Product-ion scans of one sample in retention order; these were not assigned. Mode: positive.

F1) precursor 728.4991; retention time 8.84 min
strong (>30%): 447.291 389.255 175.136 117.094 108.090
medium (5-30%): 703.786 679.458 563.373 186.127 157.123

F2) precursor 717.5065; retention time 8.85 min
strong (>30%): 714.479 679.426 621.380 563.344 505.296 447.264 389.215 175.135 157.126 117.094

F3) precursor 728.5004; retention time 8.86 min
strong (>30%): 699.477 505.331 447.293 389.253 233.178 175.136 117.094 115.078 108.089 87.047

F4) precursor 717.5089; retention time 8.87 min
strong (>30%): 621.379 563.344 505.301 447.258 389.213 175.136 117.094 117.058 115.078 99.083

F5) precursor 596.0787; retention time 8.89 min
strong (>30%): 567.337 509.289 447.293 393.208 371.241 175.135 144.080 133.085 117.095 99.084

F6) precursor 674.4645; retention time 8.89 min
strong (>30%): 671.960 671.460 670.959
medium (5-30%): 672.736 672.421 615.422 177.116 175.136 133.090 117.094

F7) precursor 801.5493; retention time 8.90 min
strong (>30%): 233.177 175.135 157.124 117.094 115.079 108.089 103.044
medium (5-30%): 446.286 99.083 87.048

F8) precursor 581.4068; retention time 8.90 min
strong (>30%): 579.367 523.318 505.341 447.295 349.182 331.205 313.204 133.092 117.094 108.089

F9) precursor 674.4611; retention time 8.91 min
strong (>30%): 671.461 670.961
medium (5-30%): 672.738 672.413 671.966 619.752 615.078 614.747 175.135 133.090

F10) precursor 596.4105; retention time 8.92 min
strong (>30%): 563.387 505.329 447.282 389.254 331.209 313.203 186.127 175.136 117.094 87.049

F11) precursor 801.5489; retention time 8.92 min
strong (>30%): 389.253 175.136 157.125 117.094 115.079 108.090 87.049
medium (5-30%): 709.433 233.178 186.127

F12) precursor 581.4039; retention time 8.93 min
strong (>30%): 505.335 299.141 157.125 117.094
medium (5-30%): 447.297 363.195 349.192 175.136 133.090 87.046

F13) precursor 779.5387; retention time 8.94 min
strong (>30%): 233.177 175.133 157.126 117.095 115.078 108.089
medium (5-30%): 563.379 505.336 186.128 87.049

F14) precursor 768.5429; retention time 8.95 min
strong (>30%): 766.834
medium (5-30%): 766.018 765.520 723.451 549.325 433.243 175.136 117.094 103.043 99.084

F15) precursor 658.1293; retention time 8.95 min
strong (>30%): 505.324 447.288 389.253 177.116 175.136 157.124 133.086 117.095 115.077 87.046

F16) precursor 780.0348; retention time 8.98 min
strong (>30%): 778.509 722.810 563.378 447.292 389.246 233.176 175.134 157.126 117.094 115.078

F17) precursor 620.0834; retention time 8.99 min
strong (>30%): 558.012 540.006 477.986 389.252 175.133 117.095
medium (5-30%): 447.289 415.972 133.089 115.076

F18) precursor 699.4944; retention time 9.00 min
strong (>30%): 696.223 644.757 563.374 505.335 447.291 389.251 233.179 175.135 117.096 99.084

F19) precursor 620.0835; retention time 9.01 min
strong (>30%): 558.016 540.008 477.989 117.094
medium (5-30%): 617.646 475.997 389.256 175.137 89.063 87.046

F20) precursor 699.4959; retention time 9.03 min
strong (>30%): 695.969 644.759 563.373 505.331 447.292 389.255 233.176 175.136 133.089 117.095

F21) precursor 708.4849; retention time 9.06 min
strong (>30%): 706.972 706.464
medium (5-30%): 670.458 653.444 648.770 177.116 175.136 133.089 117.095 115.078

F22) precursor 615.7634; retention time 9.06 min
strong (>30%): 389.250 361.029 358.071 357.070 356.072 355.072 287.011 285.012 223.065 117.095

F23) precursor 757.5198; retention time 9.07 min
strong (>30%): 709.485 593.386 505.335 447.288 419.257 389.253 175.135 157.126 117.093 115.079

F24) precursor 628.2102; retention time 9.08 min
strong (>30%): 356.072 355.071 299.063 285.011 225.045 223.065
medium (5-30%): 625.072 371.104 359.031 357.070

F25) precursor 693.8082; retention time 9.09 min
strong (>30%): 691.438 691.103 634.430 634.095 389.253 175.134 133.088 117.094 115.080 89.063

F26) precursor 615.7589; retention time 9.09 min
strong (>30%): 447.292 393.212 389.251 357.069 356.069 355.070 285.012 175.135 133.088 117.097

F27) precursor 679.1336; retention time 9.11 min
strong (>30%): 677.441 391.235 175.136 157.125 133.089 117.094 115.078 99.083 89.064 87.048

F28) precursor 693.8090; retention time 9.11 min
strong (>30%): 692.095 691.457 691.100 639.419 177.117 175.135 133.088 117.093 115.079 99.084

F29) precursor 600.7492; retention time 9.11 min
strong (>30%): 581.349 505.336 465.266 447.294 407.225 389.254 313.203 175.135 117.094 108.089

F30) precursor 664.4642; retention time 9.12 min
strong (>30%): 662.428 661.747 661.417 233.177 177.114 175.137 133.089 117.096 115.078 99.085

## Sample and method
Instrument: impact
Run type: pooled QC
Method: LC-MS C18 positive ESI, maXis Impact
Tags: Chagas, fecal, Trypanosoma cruzi
